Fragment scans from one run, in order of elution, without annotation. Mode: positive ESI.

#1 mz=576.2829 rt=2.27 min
88.0760 / 0.121; 321.0273 / 0.023; 377.0823 / 0.027; 377.0958 / 0.071; 433.1575 / 0.305; 454.1935 / 0.026; 456.1604 / 0.042; 489.2100 / 0.030; 558.4764 / 0.020; 576.2850 / 1.000

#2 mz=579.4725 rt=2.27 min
59.0623 / 0.156; 301.2121 / 1.000; 385.2095 / 0.113; 459.2833 / 0.076; 519.2108 / 0.080; 519.2687 / 0.168; 519.3573 / 0.224; 544.4587 / 0.086; 561.4877 / 0.176; 579.4653 / 0.946

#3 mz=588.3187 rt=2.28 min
83.0876 / 0.014; 100.1116 / 0.115; 244.9985 / 0.017; 281.2543 / 0.013; 377.0920 / 0.040; 433.1546 / 0.284; 468.1505 / 0.011; 571.2904 / 0.011; 571.4780 / 0.015; 588.3171 / 1.000

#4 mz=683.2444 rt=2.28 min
116.9678 / 0.048; 195.0363 / 0.585; 232.9850 / 0.052; 324.9072 / 0.074; 427.0129 / 0.575; 445.0215 / 0.090; 489.3581 / 0.039; 623.3380 / 0.034; 623.4359 / 0.045; 683.2515 / 1.000

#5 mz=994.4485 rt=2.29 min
377.0991 / 0.152; 433.1603 / 0.440; 489.2207 / 1.000; 506.2338 / 0.198; 506.2618 / 0.235; 546.3593 / 0.103; 678.3933 / 0.072; 934.3716 / 0.151; 934.6268 / 0.067; 934.6785 / 0.067

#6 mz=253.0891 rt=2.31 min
59.0629 / 0.398; 88.9376 / 0.019; 114.9533 / 0.023; 116.9684 / 0.580; 134.9796 / 0.056; 152.9884 / 0.018; 195.0367 / 1.000; 253.0885 / 0.136

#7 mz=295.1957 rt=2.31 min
110.9769 / 0.008; 116.9676 / 0.071; 117.9705 / 0.011; 134.9815 / 0.015; 195.0353 / 0.124; 196.0382 / 0.042; 237.0844 / 0.109; 277.2203 / 0.007; 278.1907 / 0.010; 295.1945 / 1.000

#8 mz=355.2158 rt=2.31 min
98.9751 / 0.017; 295.1951 / 1.000; 296.2004 / 0.019; 313.2057 / 0.178; 355.2175 / 0.112

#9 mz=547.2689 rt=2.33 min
59.0633 / 0.145; 232.9812 / 0.157; 324.9034 / 0.167; 342.3157 / 0.183; 427.0104 / 0.674; 487.0356 / 0.395; 487.3113 / 0.172; 488.2871 / 0.713; 489.2280 / 0.176; 547.2709 / 1.000

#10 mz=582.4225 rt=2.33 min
59.0618 / 0.016; 86.1021 / 0.015; 184.0739 / 0.457; 195.0417 / 0.017; 505.4325 / 0.018; 506.3554 / 0.037; 524.3720 / 1.000; 529.4282 / 0.042; 565.4442 / 0.041; 582.4219 / 0.137

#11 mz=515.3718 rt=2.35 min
217.0173 / 0.082; 247.1650 / 0.119; 265.1779 / 0.062; 273.1812 / 0.210; 291.1962 / 0.132; 411.1706 / 0.151; 453.1877 / 0.056; 455.1638 / 0.056; 455.2026 / 0.098; 515.3661 / 1.000

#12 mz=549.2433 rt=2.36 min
148.8885 / 0.031; 232.9840 / 0.341; 250.9941 / 0.036; 293.0034 / 0.124; 325.2336 / 0.029; 427.0175 / 0.033; 489.2253 / 1.000; 489.3203 / 0.048; 507.2164 / 0.054; 507.2434 / 0.029

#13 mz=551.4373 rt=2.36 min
59.0641 / 0.090; 184.0755 / 0.108; 195.0391 / 0.062; 295.1945 / 1.000; 313.2029 / 0.100; 313.2270 / 0.041; 453.1847 / 0.033; 491.2241 / 0.170; 491.2578 / 0.050; 551.4394 / 0.972

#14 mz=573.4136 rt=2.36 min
116.9676 / 0.058; 195.0348 / 0.439; 256.9623 / 0.127; 317.1828 / 0.107; 453.1823 / 1.000; 471.1893 / 0.265; 513.2007 / 0.126; 513.2306 / 0.086; 513.2650 / 0.057; 513.3254 / 0.147

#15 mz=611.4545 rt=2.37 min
279.2300 / 0.160; 280.2358 / 0.113; 295.1945 / 1.000; 313.2033 / 0.151; 524.3697 / 0.203; 551.4313 / 0.636; 551.4667 / 0.131; 558.4551 / 0.213; 576.4721 / 0.482; 594.4843 / 0.435

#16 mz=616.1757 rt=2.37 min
337.2361 / 0.016; 338.2151 / 0.009; 422.2567 / 0.013; 452.2538 / 0.011; 498.1519 / 0.011; 557.1658 / 0.137; 581.5030 / 0.015; 598.1814 / 0.015; 599.5011 / 0.021; 616.1789 / 1.000

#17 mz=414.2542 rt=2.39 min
148.8874 / 0.100; 158.0062 / 0.117; 232.9871 / 0.108; 233.9892 / 0.159; 293.0001 / 0.230; 294.0080 / 0.286; 295.1921 / 1.000; 296.1984 / 0.122; 313.2036 / 0.213; 354.2315 / 0.573

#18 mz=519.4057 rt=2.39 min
295.1978 / 0.100; 301.2169 / 0.145; 434.1594 / 0.193; 459.1818 / 0.194; 459.2014 / 0.501; 460.2404 / 0.189; 460.2774 / 0.085; 484.3828 / 0.087; 502.2311 / 0.188; 519.4064 / 1.000

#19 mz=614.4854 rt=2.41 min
133.0880 / 0.055; 280.2358 / 0.055; 393.3732 / 0.068; 407.3785 / 0.081; 415.2571 / 0.180; 437.3501 / 0.072; 561.4819 / 0.573; 579.4902 / 0.969; 597.5044 / 0.625; 614.4834 / 1.000

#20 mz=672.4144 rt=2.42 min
195.0335 / 0.141; 459.2709 / 0.119; 465.2258 / 0.237; 465.2486 / 0.150; 489.3603 / 0.245; 568.3395 / 0.122; 613.3469 / 0.330; 614.1887 / 0.167; 655.5394 / 0.124; 672.4189 / 1.000

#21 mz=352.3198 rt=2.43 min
95.0871 / 0.101; 109.1050 / 0.065; 135.1171 / 0.085; 146.8731 / 0.107; 148.8904 / 0.075; 232.9812 / 0.350; 293.0052 / 0.252; 317.2754 / 0.062; 335.2979 / 0.844; 352.3228 / 1.000

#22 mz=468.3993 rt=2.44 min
109.1041 / 0.057; 283.1747 / 0.199; 303.2657 / 0.092; 317.2897 / 0.055; 387.3643 / 0.078; 405.3749 / 0.479; 415.3594 / 0.669; 433.3693 / 1.000; 451.3708 / 0.516; 468.3948 / 0.766

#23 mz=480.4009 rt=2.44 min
207.0340 / 0.484; 223.0642 / 0.613; 281.0512 / 1.000; 297.0835 / 0.495; 355.0641 / 0.250; 371.1024 / 0.283; 417.3746 / 0.448; 445.1288 / 0.179; 445.3747 / 0.199; 463.1350 / 0.476

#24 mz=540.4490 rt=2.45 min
133.0854 / 0.081; 195.0382 / 0.159; 327.2015 / 0.240; 405.3512 / 0.084; 469.4134 / 0.242; 480.2061 / 0.315; 487.4153 / 0.251; 505.4213 / 0.931; 523.4380 / 0.638; 540.4469 / 1.000

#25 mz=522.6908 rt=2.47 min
100.1161 / 0.060; 104.1090 / 0.074; 124.9992 / 0.067; 184.0744 / 1.000; 239.0009 / 0.179; 328.3200 / 0.135; 403.2004 / 0.269; 504.3341 / 0.351; 504.3718 / 0.217; 506.3728 / 0.067

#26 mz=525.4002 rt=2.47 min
86.0979 / 0.045; 104.1083 / 0.225; 105.1115 / 0.065; 125.0004 / 0.070; 184.0741 / 1.000; 185.0771 / 0.288; 342.3101 / 0.068; 448.2890 / 0.030; 507.3643 / 0.567; 523.6980 / 0.055

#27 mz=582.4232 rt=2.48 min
104.1083 / 0.032; 184.0737 / 0.114; 506.3609 / 0.073; 524.3707 / 1.000; 582.4245 / 0.113

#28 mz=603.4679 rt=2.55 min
321.2108 / 1.000; 339.2213 / 0.112; 543.2361 / 0.010; 603.4644 / 0.695

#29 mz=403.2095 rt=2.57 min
125.0985 / 0.009; 135.1141 / 0.006; 209.0787 / 0.007; 255.1372 / 0.012; 321.2092 / 0.107; 339.2252 / 0.021; 343.2018 / 0.219; 344.2535 / 0.009; 362.2400 / 0.070; 403.2129 / 1.000

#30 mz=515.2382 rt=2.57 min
146.8724 / 0.042; 148.8865 / 0.050; 232.9824 / 0.263; 233.0074 / 0.024; 237.1052 / 0.020; 250.9908 / 0.060; 265.1698 / 0.021; 321.2066 / 0.023; 455.1689 / 0.020; 515.2384 / 1.000

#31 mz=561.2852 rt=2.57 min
59.0626 / 0.149; 441.1553 / 0.052; 441.1894 / 0.052; 457.3122 / 0.032; 479.1862 / 0.049; 479.2305 / 0.065; 501.1257 / 0.033; 501.1929 / 0.033; 501.2299 / 0.033; 561.2770 / 1.000

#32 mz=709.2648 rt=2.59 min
232.9777 / 0.066; 232.9946 / 0.041; 324.9027 / 0.097; 324.9169 / 0.060; 427.0121 / 1.000; 445.0173 / 0.090; 515.2498 / 0.075; 594.5218 / 0.081; 651.4427 / 0.085; 709.2700 / 0.918

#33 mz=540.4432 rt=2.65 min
133.0851 / 0.084; 195.0319 / 0.064; 253.2057 / 0.041; 327.2047 / 0.226; 469.4136 / 0.043; 480.2064 / 0.124; 487.4227 / 0.082; 505.4245 / 0.323; 523.4271 / 0.342; 540.4476 / 1.000

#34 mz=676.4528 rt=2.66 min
184.0735 / 0.111; 557.1503 / 0.040; 557.1779 / 0.020; 616.1774 / 1.000; 617.1828 / 0.014; 638.3351 / 0.018; 640.4689 / 0.014; 659.2568 / 0.016; 676.4572 / 0.418

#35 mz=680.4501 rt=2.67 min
124.9993 / 0.010; 184.0722 / 0.279; 439.2029 / 0.017; 495.2670 / 0.050; 551.3145 / 0.040; 607.3893 / 0.077; 616.1826 / 0.008; 663.4550 / 0.143; 678.2681 / 0.012; 680.4486 / 1.000

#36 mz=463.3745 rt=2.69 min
125.1344 / 0.042; 165.0919 / 0.316; 203.1439 / 0.054; 205.1223 / 0.141; 219.1409 / 0.045; 403.2149 / 0.589; 409.3481 / 0.046; 427.3571 / 1.000; 445.3691 / 0.362; 463.3690 / 0.090

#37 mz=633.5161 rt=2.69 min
59.0629 / 0.278; 337.2035 / 0.063; 353.1928 / 0.220; 355.2086 / 0.123; 571.1851 / 0.066; 616.1590 / 0.051; 616.1829 / 0.145; 616.3254 / 0.051; 631.4285 / 0.069; 633.5184 / 1.000

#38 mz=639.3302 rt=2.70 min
337.0258 / 0.052; 338.0266 / 0.040; 394.0911 / 0.045; 395.0876 / 0.034; 471.1257 / 0.029; 526.1840 / 0.107; 527.1815 / 0.213; 582.2438 / 0.215; 583.2444 / 1.000; 622.3156 / 0.141

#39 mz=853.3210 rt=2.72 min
217.0176 / 0.294; 217.1056 / 0.012; 637.3094 / 0.016; 659.2872 / 0.640; 735.2786 / 0.031; 753.3028 / 0.008; 793.2266 / 0.008; 793.2635 / 0.010; 793.3320 / 0.014; 853.3131 / 1.000

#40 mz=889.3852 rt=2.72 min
59.0628 / 0.084; 116.9693 / 0.014; 195.0351 / 0.276; 253.0891 / 1.000; 695.3535 / 0.280; 831.3560 / 0.030; 889.3802 / 0.161

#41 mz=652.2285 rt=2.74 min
184.0700 / 1.000; 635.4728 / 0.369

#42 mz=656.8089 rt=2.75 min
527.1813 / 0.103; 581.2367 / 0.188; 582.2405 / 0.108; 583.2455 / 0.435; 637.3007 / 0.526; 638.3050 / 0.063; 639.3087 / 1.000; 640.3129 / 0.172; 654.3291 / 0.064; 656.8062 / 0.081

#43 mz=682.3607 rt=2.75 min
337.0267 / 0.009; 393.0703 / 0.007; 525.1789 / 0.007; 525.1908 / 0.015; 581.2434 / 0.112; 622.3552 / 0.007; 637.3013 / 0.181; 637.3450 / 0.010; 638.2666 / 0.007; 682.3591 / 1.000

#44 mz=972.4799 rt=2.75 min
525.1789 / 0.026; 581.2382 / 0.167; 637.3042 / 1.000; 638.2908 / 0.010; 654.3231 / 0.263; 972.4793 / 0.127

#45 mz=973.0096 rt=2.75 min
525.1823 / 0.029; 581.2382 / 0.220; 582.2438 / 0.073; 635.2618 / 0.012; 637.3018 / 1.000; 638.3049 / 0.478; 654.3282 / 0.211; 655.3333 / 0.115

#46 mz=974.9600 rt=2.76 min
581.2379 / 0.162; 581.2686 / 0.042; 637.3041 / 1.000; 638.3073 / 0.125; 639.3089 / 0.103; 640.3113 / 0.049; 654.3369 / 0.180; 659.2827 / 0.789; 660.2924 / 0.049; 974.9656 / 0.261

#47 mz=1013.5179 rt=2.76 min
377.3148 / 0.075; 581.2430 / 0.134; 637.3041 / 1.000; 654.3399 / 0.104; 659.2734 / 0.066; 695.3619 / 0.103; 736.3989 / 0.507; 736.4308 / 0.111; 974.9207 / 0.120; 1013.5180 / 0.131

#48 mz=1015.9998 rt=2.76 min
637.2998 / 0.094; 637.3168 / 0.045; 638.3090 / 0.134; 659.2849 / 1.000; 660.2814 / 0.152; 735.2702 / 0.064; 736.3585 / 0.064; 736.4169 / 0.627; 737.4089 / 0.107; 1016.0020 / 0.323

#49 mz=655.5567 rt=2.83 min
337.0243 / 0.017; 393.0858 / 0.018; 394.0876 / 0.012; 525.1808 / 0.030; 526.1828 / 0.079; 581.2418 / 0.059; 582.2454 / 0.403; 637.3033 / 0.015; 638.3080 / 1.000; 655.5591 / 0.032

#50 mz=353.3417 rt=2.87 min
146.8736 / 0.204; 148.8893 / 0.241; 195.0347 / 0.055; 232.9213 / 0.048; 232.9831 / 1.000; 233.9861 / 0.045; 250.9916 / 0.202; 293.0020 / 0.731; 311.0138 / 0.126; 353.3404 / 0.300

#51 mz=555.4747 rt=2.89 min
59.0628 / 0.205; 223.0623 / 0.056; 224.0652 / 0.053; 282.0531 / 0.050; 355.0719 / 0.088; 356.0692 / 0.228; 371.1033 / 0.113; 372.1023 / 0.252; 497.2716 / 0.056; 555.4678 / 1.000

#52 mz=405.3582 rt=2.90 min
59.0626 / 0.360; 116.9672 / 0.303; 151.0970 / 0.370; 195.0349 / 1.000; 236.9312 / 0.290; 238.9118 / 0.483; 240.9453 / 0.301; 279.2265 / 0.360; 361.0177 / 0.286; 370.2870 / 0.539

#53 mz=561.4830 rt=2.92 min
195.0372 / 0.068; 389.0562 / 0.045; 441.2128 / 0.036; 501.1106 / 0.040; 501.2999 / 0.050; 502.2972 / 0.366; 525.4519 / 0.031; 526.3898 / 0.033; 543.4061 / 0.047; 561.4862 / 1.000

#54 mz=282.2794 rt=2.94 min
88.9343 / 0.034; 116.9685 / 0.417; 134.9799 / 0.030; 162.0081 / 0.046; 180.9797 / 0.214; 195.0364 / 1.000; 247.2419 / 0.069; 265.1462 / 0.045; 265.2540 / 0.035; 282.2792 / 0.727

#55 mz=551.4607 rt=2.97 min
195.0304 / 0.067; 195.0375 / 0.120; 239.1444 / 0.298; 401.3365 / 0.193; 413.3064 / 0.163; 491.1243 / 0.415; 491.2578 / 0.107; 491.3478 / 0.142; 533.4541 / 0.878; 551.4579 / 1.000

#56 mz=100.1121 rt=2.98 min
53.0416 / 0.041; 55.0571 / 1.000; 67.0560 / 0.014; 83.0871 / 0.896; 100.1140 / 0.593

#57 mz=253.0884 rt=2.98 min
59.0626 / 0.456; 88.9374 / 0.037; 114.9523 / 0.019; 116.9682 / 0.819; 134.9790 / 0.057; 152.9879 / 0.039; 195.0366 / 1.000; 195.9315 / 0.011; 253.0912 / 0.101

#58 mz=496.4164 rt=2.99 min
89.0610 / 0.135; 133.0841 / 0.091; 177.1146 / 0.165; 184.0744 / 0.274; 283.1751 / 0.605; 461.4035 / 0.105; 478.3013 / 0.071; 479.3766 / 0.204; 479.4058 / 0.308; 496.4180 / 1.000

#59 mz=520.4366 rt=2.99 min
100.1140 / 0.276; 209.1581 / 0.188; 279.2274 / 0.623; 457.2636 / 0.208; 461.2902 / 0.209; 467.3976 / 0.280; 485.3970 / 1.000; 503.3118 / 0.218; 503.3862 / 0.400; 503.4202 / 0.987

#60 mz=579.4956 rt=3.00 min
59.0632 / 0.446; 139.1165 / 0.108; 195.0337 / 0.137; 324.3405 / 0.298; 385.3634 / 0.265; 385.3935 / 0.239; 508.4262 / 0.118; 525.4711 / 0.120; 543.4218 / 0.122; 561.4809 / 1.000

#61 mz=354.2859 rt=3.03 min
59.0501 / 0.141; 101.0981 / 0.065; 103.0759 / 0.645; 148.8855 / 0.142; 163.1360 / 0.073; 175.1310 / 0.242; 232.9825 / 0.206; 319.2565 / 0.072; 337.3080 / 0.124; 354.2860 / 1.000

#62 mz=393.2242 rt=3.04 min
59.0604 / 0.035; 149.0223 / 0.181; 150.0296 / 0.041; 167.0340 / 0.043; 195.0418 / 0.049; 217.0270 / 0.049; 275.1727 / 0.069; 302.1835 / 0.089; 376.2574 / 1.000; 393.2227 / 0.083

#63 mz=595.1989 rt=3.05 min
59.0626 / 0.325; 401.1902 / 0.295; 542.4573 / 0.186; 559.4543 / 0.212; 559.4731 / 0.203; 560.4733 / 1.000; 577.4787 / 0.192; 577.5146 / 0.105; 578.4863 / 0.547; 595.1987 / 0.657

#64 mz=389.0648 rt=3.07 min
116.9680 / 0.285; 134.9789 / 0.039; 152.9893 / 0.021; 195.0361 / 1.000; 329.0024 / 0.012; 371.0548 / 0.222; 389.0663 / 0.069

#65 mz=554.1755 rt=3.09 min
207.0325 / 0.124; 223.0634 / 0.311; 266.9983 / 0.231; 281.0517 / 0.267; 297.0854 / 0.061; 341.0156 / 0.073; 355.0696 / 0.784; 371.0989 / 1.000; 519.1375 / 0.075; 554.1787 / 0.220

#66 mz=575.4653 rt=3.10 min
217.0152 / 0.034; 271.2036 / 0.045; 279.1122 / 0.066; 335.1719 / 0.070; 377.0865 / 0.107; 377.1080 / 0.039; 425.3479 / 0.044; 433.1555 / 0.533; 557.4578 / 0.304; 575.4614 / 1.000

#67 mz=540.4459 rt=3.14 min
133.0851 / 0.070; 251.2007 / 0.066; 327.2025 / 0.332; 387.3283 / 0.072; 445.4104 / 0.046; 459.4156 / 0.060; 505.4122 / 0.133; 505.4275 / 0.120; 523.4370 / 0.268; 540.4436 / 1.000

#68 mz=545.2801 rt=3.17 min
91.0540 / 0.349; 152.9831 / 0.232; 183.0482 / 0.103; 229.0023 / 0.349; 240.0829 / 0.396; 272.0522 / 0.475; 379.1120 / 0.097; 435.1734 / 1.000; 485.2103 / 0.100; 545.2788 / 0.233

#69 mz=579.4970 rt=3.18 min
59.0629 / 0.094; 171.1016 / 0.022; 195.0355 / 0.063; 419.3443 / 0.023; 475.3116 / 0.025; 519.1504 / 0.039; 543.4411 / 0.026; 543.4604 / 0.053; 561.4833 / 0.525; 579.4890 / 1.000

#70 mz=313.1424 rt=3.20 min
91.0558 / 0.777; 91.0677 / 0.136; 118.0872 / 0.133; 119.0877 / 0.073; 149.0238 / 1.000; 195.0289 / 0.093; 205.0908 / 0.455; 295.2401 / 0.267; 296.2133 / 0.076; 313.1405 / 0.393

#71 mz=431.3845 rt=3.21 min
59.0629 / 0.026; 116.9674 / 0.216; 134.9781 / 0.051; 159.0196 / 0.020; 165.0925 / 0.073; 195.0359 / 0.708; 237.0837 / 1.000; 312.3047 / 0.015; 412.0389 / 0.014; 431.3862 / 0.105

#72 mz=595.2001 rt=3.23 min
289.0663 / 0.088; 401.1935 / 1.000; 405.3753 / 0.053; 524.4407 / 0.039; 537.4147 / 0.033; 542.4557 / 0.105; 559.4707 / 0.145; 560.4689 / 0.544; 578.4746 / 0.123; 578.4948 / 0.165

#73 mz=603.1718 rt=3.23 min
59.0628 / 0.394; 91.0559 / 0.128; 217.0139 / 0.288; 240.0824 / 0.241; 259.0643 / 0.339; 323.2772 / 0.225; 481.2143 / 0.129; 481.2362 / 0.173; 545.1141 / 0.340; 603.1718 / 1.000

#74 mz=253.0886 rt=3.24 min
59.0630 / 0.411; 88.9374 / 0.028; 114.9531 / 0.031; 116.9685 / 0.667; 134.9777 / 0.061; 152.9912 / 0.024; 195.0364 / 1.000; 253.0900 / 0.133

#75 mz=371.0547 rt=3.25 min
59.0626 / 0.174; 116.9685 / 0.314; 195.0357 / 0.959; 232.9836 / 0.133; 268.9446 / 0.089; 310.9913 / 0.346; 329.0024 / 0.089; 329.0209 / 0.158; 330.2566 / 0.135; 371.0552 / 1.000

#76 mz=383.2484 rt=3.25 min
81.0721 / 0.011; 309.2115 / 0.019; 322.1965 / 0.013; 323.2252 / 1.000; 324.2481 / 0.031; 341.2360 / 0.158

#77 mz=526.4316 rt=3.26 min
133.0875 / 0.089; 133.0946 / 0.042; 327.2051 / 0.342; 392.2106 / 0.048; 406.2289 / 0.362; 406.2461 / 0.065; 466.2467 / 0.220; 466.2676 / 0.247; 491.3686 / 0.109; 526.4271 / 1.000

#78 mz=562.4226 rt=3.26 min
104.1094 / 0.063; 184.0771 / 0.035; 217.0174 / 0.654; 218.0211 / 0.228; 367.2794 / 0.035; 368.2776 / 0.035; 368.3026 / 0.032; 441.9820 / 0.026; 482.2256 / 0.027; 562.4230 / 1.000

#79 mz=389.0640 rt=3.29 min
116.9683 / 0.343; 134.9794 / 0.040; 152.9911 / 0.022; 195.0358 / 1.000; 329.0138 / 0.021; 329.2425 / 0.158; 371.0536 / 0.232; 389.0671 / 0.078

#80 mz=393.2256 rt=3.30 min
59.0635 / 0.077; 149.0212 / 0.557; 217.0187 / 0.485; 302.1865 / 0.099; 351.3039 / 0.160; 351.3184 / 0.280; 352.3010 / 0.481; 352.3204 / 0.462; 376.2539 / 1.000; 376.2759 / 0.377

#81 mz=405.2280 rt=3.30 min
59.0619 / 0.043; 136.1176 / 0.020; 195.0302 / 0.024; 195.0502 / 0.062; 323.2282 / 0.237; 327.2972 / 0.052; 345.2137 / 0.307; 363.2102 / 0.033; 370.3117 / 0.044; 405.2299 / 1.000

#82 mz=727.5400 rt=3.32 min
309.2113 / 0.187; 323.2263 / 0.104; 327.2208 / 0.038; 341.2407 / 0.027; 383.2479 / 0.075; 441.9879 / 0.021; 443.2686 / 0.213; 607.4985 / 0.103; 667.5159 / 1.000; 727.5308 / 0.030

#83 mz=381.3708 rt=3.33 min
116.9711 / 0.130; 163.1474 / 0.038; 195.0360 / 0.294; 232.9905 / 0.138; 238.9992 / 0.372; 252.0533 / 0.143; 260.9625 / 0.291; 321.0030 / 0.108; 323.2234 / 1.000; 363.9943 / 0.229

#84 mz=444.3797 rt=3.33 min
59.0628 / 0.667; 100.1131 / 0.048; 250.1791 / 0.022; 309.2102 / 0.047; 310.2134 / 0.105; 323.2283 / 0.035; 324.2303 / 0.251; 384.2513 / 0.062; 427.3052 / 0.020; 444.3788 / 1.000

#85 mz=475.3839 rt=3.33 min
148.9953 / 0.333; 327.2918 / 0.498; 363.1560 / 0.350; 363.1789 / 0.291; 370.3452 / 0.177; 371.1768 / 0.177; 419.2306 / 0.469; 429.3777 / 0.792; 443.2463 / 0.129; 475.3898 / 1.000

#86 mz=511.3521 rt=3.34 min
59.0620 / 0.437; 59.0690 / 0.207; 116.9665 / 0.106; 195.0296 / 0.136; 304.8564 / 0.171; 390.9675 / 1.000; 390.9901 / 0.483; 450.9985 / 0.415; 476.3976 / 0.213

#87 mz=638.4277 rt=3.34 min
59.0630 / 0.223; 195.0367 / 0.015; 253.0898 / 0.031; 443.2558 / 0.016; 444.2578 / 0.046; 517.2533 / 0.028; 518.2576 / 0.103; 578.2650 / 0.016; 578.2896 / 0.021; 638.4220 / 1.000

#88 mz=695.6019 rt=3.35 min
59.0636 / 0.141; 217.0186 / 0.593; 329.2474 / 0.112; 337.1969 / 0.051; 351.3091 / 0.510; 411.0460 / 0.985; 501.3800 / 0.276; 580.5297 / 1.000; 635.4537 / 0.412; 695.6046 / 0.141

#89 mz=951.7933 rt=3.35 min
309.1982 / 0.048; 309.2186 / 0.039; 323.2265 / 0.115; 383.2446 / 0.031; 607.4799 / 0.186; 667.5146 / 1.000; 667.5758 / 0.034; 891.7217 / 0.039; 891.7843 / 0.052; 951.7870 / 0.209

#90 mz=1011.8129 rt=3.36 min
309.2085 / 0.102; 619.4982 / 0.058; 667.5021 / 1.000; 667.5482 / 0.122; 727.2875 / 0.047; 727.4504 / 0.062; 727.5635 / 0.078; 951.6059 / 0.119; 951.6830 / 0.226; 1011.8111 / 0.903

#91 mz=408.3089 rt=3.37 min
81.0188 / 0.148; 150.0884 / 0.072; 164.1065 / 0.061; 206.1499 / 0.069; 220.1693 / 0.105; 221.1750 / 0.729; 250.1774 / 1.000; 266.1723 / 0.204; 362.3034 / 0.184; 408.3087 / 0.452

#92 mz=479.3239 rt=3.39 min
59.0627 / 0.356; 140.0705 / 0.078; 176.0714 / 0.086; 195.0364 / 0.061; 314.9866 / 0.084; 415.3751 / 0.159; 433.3866 / 0.082; 443.3719 / 0.336; 461.3819 / 0.927; 479.3210 / 1.000

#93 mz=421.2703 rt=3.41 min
113.0005 / 0.224; 169.0260 / 1.000; 198.9516 / 0.198; 214.9530 / 0.137; 240.9949 / 0.097; 256.9899 / 0.250; 256.9974 / 0.220; 317.0281 / 0.111; 338.9631 / 0.201; 421.2693 / 0.442

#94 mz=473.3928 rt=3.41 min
88.0779 / 1.000; 116.9739 / 0.099; 195.0358 / 0.794; 195.0547 / 0.102; 209.0805 / 0.105; 237.0826 / 0.453; 279.0683 / 0.091; 279.0950 / 0.802; 353.2430 / 0.137; 413.2755 / 0.111

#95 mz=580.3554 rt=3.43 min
100.1135 / 0.195; 116.9679 / 0.130; 195.0349 / 1.000; 478.3910 / 0.124; 479.3756 / 0.033; 480.4020 / 0.033; 545.4894 / 0.062; 562.4096 / 0.036; 562.4765 / 0.045; 580.3500 / 0.349

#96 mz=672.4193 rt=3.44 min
195.0374 / 0.244; 399.2438 / 0.061; 414.3750 / 0.025; 442.3617 / 0.061; 459.2847 / 0.024; 460.3735 / 0.278; 478.3888 / 1.000; 637.1906 / 0.030; 637.4595 / 0.081; 672.4161 / 0.663

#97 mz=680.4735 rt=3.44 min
495.2589 / 0.191; 495.2818 / 0.081; 551.3274 / 0.347; 560.2686 / 0.073; 607.3893 / 0.387; 607.4037 / 0.141; 620.1653 / 0.094; 620.4650 / 0.054; 663.4548 / 1.000; 680.4706 / 0.459

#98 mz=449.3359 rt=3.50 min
59.0623 / 1.000; 116.9711 / 0.150; 147.1237 / 0.067; 232.9819 / 0.042; 244.8205 / 0.087; 253.0895 / 0.044; 367.2746 / 0.318; 389.2618 / 0.164; 431.0163 / 0.230

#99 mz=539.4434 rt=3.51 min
59.0630 / 0.234; 195.0326 / 0.112; 281.0510 / 0.061; 419.1750 / 0.269; 419.2242 / 0.045; 419.2473 / 0.045; 463.3812 / 0.063; 479.1916 / 0.128; 521.4487 / 0.050; 539.4403 / 1.000

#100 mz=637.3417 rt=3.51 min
165.0317 / 0.020; 297.1212 / 0.013; 353.1912 / 0.077; 525.2119 / 0.048; 575.1642 / 0.013; 581.2466 / 0.044; 581.2751 / 0.126; 628.9475 / 0.035; 635.2811 / 0.025; 637.3370 / 1.000

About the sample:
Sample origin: Homo sapiens
Method: QTOF positive mode
Treatment: electroconvulsive therapy
Clinical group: treatment-resistant depression
Time: about 3 weeks, before tenth ECT
Material: blood plasma
Title: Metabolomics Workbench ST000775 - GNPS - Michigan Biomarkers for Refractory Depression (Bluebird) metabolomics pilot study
